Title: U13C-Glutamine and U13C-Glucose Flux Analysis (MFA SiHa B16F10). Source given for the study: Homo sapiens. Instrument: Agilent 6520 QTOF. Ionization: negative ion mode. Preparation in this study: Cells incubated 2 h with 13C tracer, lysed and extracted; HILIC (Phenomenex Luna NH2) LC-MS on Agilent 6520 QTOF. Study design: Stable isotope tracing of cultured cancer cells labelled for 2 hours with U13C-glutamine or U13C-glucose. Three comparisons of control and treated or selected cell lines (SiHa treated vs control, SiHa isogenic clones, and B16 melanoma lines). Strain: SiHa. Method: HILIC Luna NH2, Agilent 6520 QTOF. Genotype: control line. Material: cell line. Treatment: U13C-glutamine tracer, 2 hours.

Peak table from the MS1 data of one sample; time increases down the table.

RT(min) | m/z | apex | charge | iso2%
31.73 | 272.100 | 1.1e3 | - | -
31.75 | 233.924 | 2.3e3 | - | -
31.75 | 412.826 | 1.9e3 | - | -
31.78 | 288.909 | 1.7e3 | - | -
31.78 | 318.148 | 1.3e3 | - | -
31.78 | 209.070 | 1.2e3 | - | -
31.78 | 176.928 | 1.1e3 | - | -
31.80 | 330.992 | 1.1e3 | - | -
31.82 | 253.020 | 2.5e3 | - | -
31.82 | 330.913 | 1.0e3 | - | -
31.83 | 194.936 | 2.6e3 | - | -
31.83 | 249.029 | 1.7e3 | - | -
31.85 | 339.899 | 1.1e3 | - | -
31.88 | 311.906 | 1.1e3 | - | -
31.90 | 253.022 | 2.1e3 | - | -
31.90 | 579.815 | 1.1e3 | - | -
31.97 | 339.894 | 1.2e3 | - | -
31.98 | 209.068 | 1.3e3 | - | -
32.00 | 194.929 | 2.5e3 | - | -
32.02 | 465.159 | 1.4e3 | - | -
32.02 | 332.271 | 1.3e3 | - | -
32.02 | 297.028 | 1.2e3 | - | -
32.05 | 443.131 | 1.2e3 | - | -
32.05 | 355.997 | 1.1e3 | - | -
32.12 | 330.917 | 1.0e3 | - | -
32.13 | 291.103 | 1.3e3 | - | -
32.13 | 314.902 | 1.2e3 | - | -
32.15 | 176.929 | 1.3e3 | - | -
32.17 | 311.903 | 1.0e3 | - | -
32.20 | 264.008 | 1.7e3 | - | -
32.22 | 291.098 | 1.3e3 | - | -
32.23 | 168.964 | 1.1e3 | - | -
32.23 | 435.973 | 1.0e3 | - | -
32.25 | 120.036 | 1.5e3 | - | -
32.25 | 265.004 | 1.1e3 | - | -
32.27 | 448.987 | 1.3e3 | - | -
32.28 | 194.930 | 2.8e3 | - | -
32.28 | 873.661 | 1.0e3 | - | -
32.30 | 358.879 | 1.1e3 | - | -
32.32 | 465.151 | 1.4e3 | - | -
